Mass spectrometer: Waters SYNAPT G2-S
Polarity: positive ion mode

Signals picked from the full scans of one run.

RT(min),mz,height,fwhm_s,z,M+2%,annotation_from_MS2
1.10,299.569,4.0e3,15,-,-,
1.10,123.044,3.7e3,15,-,-,
1.10,119.049,3.7e3,15,-,-,
1.10,290.057,3.6e3,15,1,-,
1.18,333.086,1.2e4,17,-,-,
1.18,217.105,5.6e3,37,1,-,
1.32,156.981,7.7e3,21,-,-,
1.46,218.138,4.6e3,12,-,-,
1.52,137.046,1.5e4,16,1,-,
1.52,152.057,8.8e3,16,-,-,
1.52,291.070,4.4e3,16,-,-,
1.65,136.062,1.5e4,13,-,-,
1.65,160.076,1.3e4,12,1,-,
1.65,268.104,1.2e4,13,1,-,
1.85,130.050,6.0e3,16,-,-,
1.85,173.080,4.6e3,33,-,-,
1.93,120.081,3.1e5,15,-,-,C8H10N+
1.93,103.054,3.8e4,15,-,-,
1.93,166.086,2.4e4,15,-,-,C9H11NO2 [M+H]+
1.98,188.071,2.8e5,12,-,-,
1.98,146.060,1.2e5,12,-,-,
1.98,217.105,4.8e4,12,-,-,
1.98,144.081,4.3e4,12,-,-,
1.98,118.065,3.4e4,17,-,-,
1.98,142.065,6.2e3,12,-,-,
1.98,117.057,4.4e3,12,-,-,
1.98,130.065,3.7e3,20,-,-,
2.12,132.102,3.9e3,17,-,-,
2.18,227.089,2.2e4,41,-,-,
2.18,213.109,3.7e3,32,-,-,
2.26,225.109,1.1e4,22,1,-,
2.40,223.094,1.1e4,16,-,-,
2.40,257.099,3.9e3,12,-,-,
2.46,215.126,9.3e3,12,-,-,
2.52,187.096,4.4e3,32,-,-,
2.66,333.188,4.9e3,17,-,-,
2.74,653.661,7.0e3,21,-,-,
2.74,784.397,5.3e3,17,-,-,
2.80,209.079,2.5e4,17,-,-,
3.27,780.790,9.8e3,20,-,-,
3.27,780.390,3.7e3,25,-,-,
3.46,241.104,7.9e4,12,-,-,
3.46,239.089,4.8e3,15,1,-,
3.54,273.167,6.1e3,16,1,-,
3.68,229.141,1.5e4,20,1,-,
3.93,512.576,6.1e3,20,3,-,
4.21,185.115,7.0e3,16,-,-,
4.34,179.064,4.9e4,12,-,-,
4.40,255.120,3.5e4,36,1,-,
4.40,215.128,1.1e4,20,1,-,
4.48,171.101,5.9e3,16,-,-,
4.48,140.068,4.8e3,16,1,-,
4.48,413.265,3.8e3,56,1,-,
5.22,233.115,1.0e4,12,-,-,
5.28,137.988,6.8e3,255,-,-,
5.28,268.910,4.5e3,96,-,-,
5.34,755.368,2.9e4,23,2,-,
5.34,755.117,1.8e4,15,2,-,
5.34,113.964,8.5e3,315,-,-,
5.42,195.912,5.7e3,101,-,-,
5.55,190.933,6.0e3,246,-,-,
5.69,233.078,4.9e3,12,-,-,
5.81,714.870,7.1e3,20,3,-,
5.81,755.618,5.7e3,15,-,-,
5.95,741.360,1.0e4,20,-,-,
5.95,715.365,8.8e3,20,-,-,
6.03,748.253,1.1e4,22,-,-,
6.17,842.047,2.6e4,16,-,-,
6.17,842.444,1.5e4,21,-,-,
6.17,798.239,6.9e3,21,-,-,
6.23,229.143,5.1e4,21,-,-,
6.23,847.605,1.1e4,46,-,-,
6.23,848.325,9.1e3,21,-,-,
6.23,847.053,6.0e3,17,-,-,
6.29,841.599,2.5e4,21,-,-,
6.29,797.411,1.9e4,16,-,-,
6.29,721.370,1.5e4,38,-,-,
6.29,841.767,1.3e4,16,-,-,
6.29,745.390,1.3e4,12,-,-,
6.29,847.650,1.3e4,21,-,-,
6.29,821.468,9.9e3,13,-,-,
6.29,849.059,9.3e3,18,-,-,
6.29,847.875,7.5e3,30,-,-,
6.29,849.282,6.9e3,51,-,-,
6.29,765.295,6.7e3,18,-,-,
6.29,849.379,6.0e3,55,-,-,
6.29,721.226,5.9e3,26,-,-,
6.29,849.419,5.6e3,46,-,-,
6.29,849.683,5.5e3,42,-,-,
6.29,849.605,5.2e3,47,-,-,
6.29,813.408,4.9e3,38,-,-,
6.29,810.409,4.7e3,16,-,-,
6.38,798.460,4.9e3,21,-,-,
6.38,787.408,3.8e3,21,-,-,
6.52,845.604,5.8e4,25,-,-,
6.67,847.980,6.4e4,16,-,-,
6.67,823.101,5.3e4,13,-,-,
6.67,822.981,5.1e4,16,-,-,
6.67,847.923,5.0e4,13,-,-,
6.67,823.040,4.6e4,13,-,-,
6.67,823.128,4.3e4,13,-,-,
6.67,848.046,4.0e4,13,2,-,
6.67,848.137,3.8e4,25,-,-,
6.67,823.011,3.2e4,13,-,-,
6.67,848.191,2.7e4,13,3,-,
6.67,822.863,2.4e4,21,-,-,
6.67,777.401,2.4e4,21,-,-,
6.67,848.402,2.2e4,13,-,-,
6.67,823.247,2.1e4,21,-,-,
6.67,777.343,2.0e4,16,-,-,
6.67,848.220,2.0e4,16,3,-,
6.67,847.655,1.8e4,34,2,-,
6.67,799.413,1.6e4,16,-,-,
6.67,847.413,1.5e4,16,-,-,
6.67,847.310,1.4e4,30,1,-,
6.67,823.695,1.4e4,26,2,-,
6.67,799.812,1.3e4,26,-,-,
6.67,849.333,1.3e4,26,-,-,
6.67,846.827,1.3e4,35,-,-,
6.67,824.281,1.2e4,25,-,-,
6.67,823.626,1.2e4,34,-,-,
6.67,846.377,1.2e4,30,-,-,
6.67,823.269,1.2e4,30,-,-,
6.67,848.630,1.1e4,42,-,-,
6.67,801.416,1.1e4,30,-,-,
6.67,848.491,1.1e4,30,-,-,
6.67,840.545,9.4e3,47,-,-,
6.67,847.093,9.4e3,26,-,-,
6.67,847.017,9.3e3,30,-,-,
6.67,849.648,8.8e3,34,-,-,
6.67,842.951,8.8e3,30,-,-,
6.67,823.759,7.9e3,30,-,-,
6.67,838.252,7.6e3,35,-,-,
6.67,801.357,7.2e3,18,-,-,
6.67,843.529,7.1e3,25,-,-,
6.67,846.468,6.6e3,35,2,-,
6.67,849.697,6.6e3,39,-,-,
6.67,798.409,6.5e3,44,-,-,
6.67,842.805,6.4e3,30,-,-,
6.67,797.366,6.4e3,35,-,-,
6.67,799.906,6.3e3,25,-,-,
6.73,848.731,1.3e4,30,3,-,
6.73,848.801,1.2e4,30,-,-,
6.73,848.374,1.2e4,18,3,-,
6.73,847.381,1.2e4,25,-,-,
6.73,847.683,1.0e4,25,-,-,
6.73,848.245,9.5e3,25,3,-,
6.73,849.735,7.3e3,30,-,-,
6.73,822.162,6.7e3,26,-,-,
6.73,777.231,6.6e3,30,-,-,
6.73,822.454,6.6e3,18,1,-,
6.73,848.837,6.5e3,44,-,-,
6.73,777.303,6.5e3,39,-,-,
6.73,846.734,6.1e3,43,3,-,
6.73,839.433,5.4e3,51,-,-,
6.73,848.966,5.3e3,63,-,-,
6.73,823.556,4.5e3,35,-,-,
6.73,826.238,4.3e3,35,-,-,
6.73,799.214,3.7e3,30,-,-,
6.80,827.743,1.5e4,25,-,-,
6.80,847.786,1.0e4,39,-,-,
6.80,843.785,1.0e4,34,-,-,
6.80,847.497,8.3e3,39,-,-,
6.80,849.016,8.2e3,51,-,-,
6.80,848.275,6.9e3,42,-,-,
6.80,844.221,6.7e3,30,-,-,
6.80,825.217,6.0e3,44,-,-,
6.80,793.829,5.7e3,35,-,-,
6.80,827.833,5.1e3,26,-,-,
6.80,843.374,4.5e3,47,-,-,
6.80,846.915,4.4e3,51,3,-,
6.80,828.119,4.1e3,39,-,-,
6.80,826.882,4.1e3,30,-,-,
6.80,821.223,4.1e3,26,-,-,
6.88,848.424,8.3e3,51,3,-,
6.88,848.543,6.2e3,25,-,-,
6.88,848.228,5.4e3,39,-,-,
7.02,848.948,3.9e3,21,-,-,
7.17,261.109,3.3e4,12,-,-,
7.17,848.034,9.1e3,30,-,-,
7.17,848.646,4.8e3,12,-,-,
7.23,847.771,3.9e3,21,-,-,
7.23,213.146,3.8e3,21,-,-,
7.51,513.311,1.0e4,13,2,-,
7.51,557.840,5.4e3,21,-,-,
7.51,535.827,5.3e3,26,-,-,
7.57,271.188,7.6e3,17,-,-,
7.65,608.371,8.2e3,12,-,-,
7.78,616.174,7.6e3,29,1,-,
7.92,630.384,8.1e3,21,-,-,
7.92,608.872,7.4e3,21,2,-,
8.00,498.307,2.6e4,22,2,-,
8.00,520.319,2.3e4,17,2,-,
8.00,542.332,2.1e4,22,2,-,
8.00,586.357,1.4e4,17,2,-,
8.00,564.847,9.2e3,29,2,-,
8.00,506.299,7.4e3,42,-,-,
8.00,476.616,7.3e3,38,-,-,
8.00,681.921,7.2e3,26,-,-,
8.00,491.626,4.9e3,24,-,-,
